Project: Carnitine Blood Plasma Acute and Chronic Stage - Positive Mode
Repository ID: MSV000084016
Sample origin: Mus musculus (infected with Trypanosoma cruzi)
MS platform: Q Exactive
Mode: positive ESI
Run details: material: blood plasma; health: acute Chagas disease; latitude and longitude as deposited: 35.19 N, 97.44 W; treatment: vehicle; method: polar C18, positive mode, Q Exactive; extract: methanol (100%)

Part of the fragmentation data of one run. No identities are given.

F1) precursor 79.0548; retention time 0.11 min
   Product m/z         height
       50.0159             11
       51.0237             55
       53.0394            300
       77.0391             87
       79.0548           1000

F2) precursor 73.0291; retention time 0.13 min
   Product m/z         height
       53.0394             54
       55.0186             76
       55.0550            946
       58.0420             31
       73.0290           1000

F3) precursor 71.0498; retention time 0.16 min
   Product m/z         height
       52.8981             24
       53.0030             45
       53.0394            189
       55.0549             27
       60.2178             26
       67.9896             22
       71.0498           1000

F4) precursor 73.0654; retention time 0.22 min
   Product m/z         height
       53.0393             37
       55.0549           1000
       55.9352            682
       56.0502            296
       56.0583             60
       58.0616             46
       71.0297            853
       73.0654            381

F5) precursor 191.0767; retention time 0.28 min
   Product m/z         height
       62.9824            143
       84.0812             91
      122.9245             24
      130.0863             35
      173.0297            406
      191.0765           1000

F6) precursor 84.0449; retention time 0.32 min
   Product m/z         height
       56.0502            210
       84.0449           1000

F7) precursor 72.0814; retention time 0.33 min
   Product m/z         height
       53.0394             45
       55.0550           1000
       56.0502             48
       57.0580            272
       72.0814            773

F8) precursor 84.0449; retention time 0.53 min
   Product m/z         height
       56.0502            198
       84.0449           1000

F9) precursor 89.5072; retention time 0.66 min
   Product m/z         height
       55.9351             54
       72.0814             59
       72.9377            261
       77.9993            155
       87.0045           1000

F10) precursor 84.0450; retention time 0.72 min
   Product m/z         height
       56.0502            188
       84.0449           1000

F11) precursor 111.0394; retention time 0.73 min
   Product m/z         height
       78.9993             34
       87.0046             48
       88.0047           1000
       97.0099            581
      106.0151             50

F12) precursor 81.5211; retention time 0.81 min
   Product m/z         height
       56.9655           1000
       79.0184             33
       79.0548             70

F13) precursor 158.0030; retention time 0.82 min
   Product m/z         height
       70.9424             37
       78.9976            256
       97.0080            647
       98.0604             30
      106.9922            649
      111.9685            129
      112.0759             33
      125.0026           1000
      129.9788             34

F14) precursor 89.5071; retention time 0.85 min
   Product m/z         height
       55.9351             48
       72.0814             52
       72.9377            270
       77.9993            154
       87.0045           1000

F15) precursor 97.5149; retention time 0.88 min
   Product m/z         height
       56.9430             44
       56.9655           1000
       69.0455             43
       70.0657             99
       70.9425             35
       72.9377             53
       77.0016             33
       86.0069            299
       95.0122             32

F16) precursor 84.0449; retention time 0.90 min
   Product m/z         height
       56.0502            204
       84.0449           1000

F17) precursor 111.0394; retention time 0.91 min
   Product m/z         height
       78.9993             31
       87.0046             35
       88.0047           1000
       97.0099            532
      106.0151             38

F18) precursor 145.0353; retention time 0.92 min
   Product m/z         height
       60.9872             32
       62.9297             33
       71.0497             48
       78.9976             57
       84.9601             70
       97.0080            118
       99.0444            161
      121.9663             95
      122.0194           1000

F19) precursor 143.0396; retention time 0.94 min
   Product m/z         height
       55.0550             46
       56.9430            169
       57.9434             83
       60.9873             57
       69.0341             92
       72.0813             35
       72.9377            213
       73.9382            126
       78.9976            138
       90.9482            105
       91.9486             65
       97.0080            284
       97.0288             43
       97.0652             38
      102.0132            106
      113.9639            123
      114.9662            236
      118.9678            113
      120.0238           1000
      125.0233             62
      131.9740             39
      132.9764             59
      138.0341             91

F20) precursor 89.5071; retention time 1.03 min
   Product m/z         height
       55.9351             45
       72.0814             51
       72.9377            265
       77.9993            139
       87.0045           1000

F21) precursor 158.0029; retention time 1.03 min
   Product m/z         height
       70.9424             38
       78.9976            241
       97.0080            658
      106.9923            639
      111.9686            113
      112.0760             42
      125.0027           1000
      129.9790             40

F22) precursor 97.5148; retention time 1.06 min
   Product m/z         height
       56.9655           1000
       69.0453             45
       70.0657             83
       70.9424             32
       72.9377             44
       86.0068            289

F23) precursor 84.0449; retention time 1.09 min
   Product m/z         height
       56.0502            185
       84.0449           1000

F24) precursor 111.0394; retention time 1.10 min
   Product m/z         height
       78.9995             30
       87.0045             46
       88.0047           1000
       97.0099            567
      106.0153             38

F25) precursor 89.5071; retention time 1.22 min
   Product m/z         height
       55.9351             48
       72.0814             60
       72.9377            262
       77.9993            151
       87.0045           1000

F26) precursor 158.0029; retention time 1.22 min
   Product m/z         height
       70.9424             30
       78.9976            256
       97.0080            676
      106.9922            667
      111.9686            103
      112.0760             34
      125.0026           1000
      129.9789             36

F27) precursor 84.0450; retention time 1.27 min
   Product m/z         height
       56.0502            206
       84.0449           1000

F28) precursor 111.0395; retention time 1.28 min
   Product m/z         height
       56.9655             31
       87.0046             33
       88.0047           1000
       97.0099            508

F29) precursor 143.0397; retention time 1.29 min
   Product m/z         height
       55.0549             41
       56.9429            106
       57.9434             80
       60.9872             43
       69.0340             98
       72.0814             44
       72.9377            158
       73.9382             81
       78.9974            126
       90.9482             88
       91.9484             59
       97.0080            310
       97.0286             44
       97.0652             40
      102.0131            100
      113.9640            117
      114.9670            194
      118.9675             91
      120.0237           1000
      125.0234             64
      132.9757             95
      138.0339             61

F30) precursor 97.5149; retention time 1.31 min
   Product m/z         height
       56.9655           1000
       69.0454             47
       70.0657             83
       77.0017             43
       86.0068            254

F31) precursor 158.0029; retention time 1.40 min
   Product m/z         height
       70.9424             30
       78.9976            230
       97.0080            653
      106.9922            651
      111.9686             88
      112.0759             30
      112.1124             36
      125.0026           1000

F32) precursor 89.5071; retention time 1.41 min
   Product m/z         height
       55.9351             39
       72.0814             63
       72.9377            247
       77.9993            152
       87.0045           1000

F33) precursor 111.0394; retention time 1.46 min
   Product m/z         height
       56.9656             39
       87.0047             43
       88.0047           1000
       97.0099            585
      106.0153             31

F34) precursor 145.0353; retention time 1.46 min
   Product m/z         height
       60.9872             36
       62.9298             33
       71.0498             47
       78.9976             60
       84.9601             71
       97.0080            116
       99.0445            130
      104.0089             34
      121.9664             84
      122.0194           1000

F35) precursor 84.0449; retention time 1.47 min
   Product m/z         height
       56.0502            198
       84.0449           1000

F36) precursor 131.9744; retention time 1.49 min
   Product m/z         height
       78.9976             55
       80.9931             47
       86.0969            229
       90.9036             92
       97.0079            122
       99.0036            541
      104.0088             37
      122.0193           1000

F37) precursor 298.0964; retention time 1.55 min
   Product m/z         height
       55.9350             48
       84.9604             51
       87.0446            155
       90.9483             36
      136.0619           1000
      157.1672             35
      187.9725             38
      189.9945             35
      200.9185             58
      225.9152             44
      246.8843             45
      251.8484             67
      256.9061            159
      257.8793             54
      271.0620             42
      274.8811             55
      274.9091            153
      275.8901            155
      287.8921             50

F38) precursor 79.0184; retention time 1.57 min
   Product m/z         height
       56.9655           1000
       58.5053             64
       63.9983             34
       67.5106            171
       76.5157            117
       79.0222             54

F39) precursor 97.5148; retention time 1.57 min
   Product m/z         height
       56.9655           1000
       69.0454             39
       70.0657             79
       86.0068            243

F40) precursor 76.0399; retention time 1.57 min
   Product m/z         height
       58.0295            323
       58.0659            104
       70.9855             10
       76.0399           1000
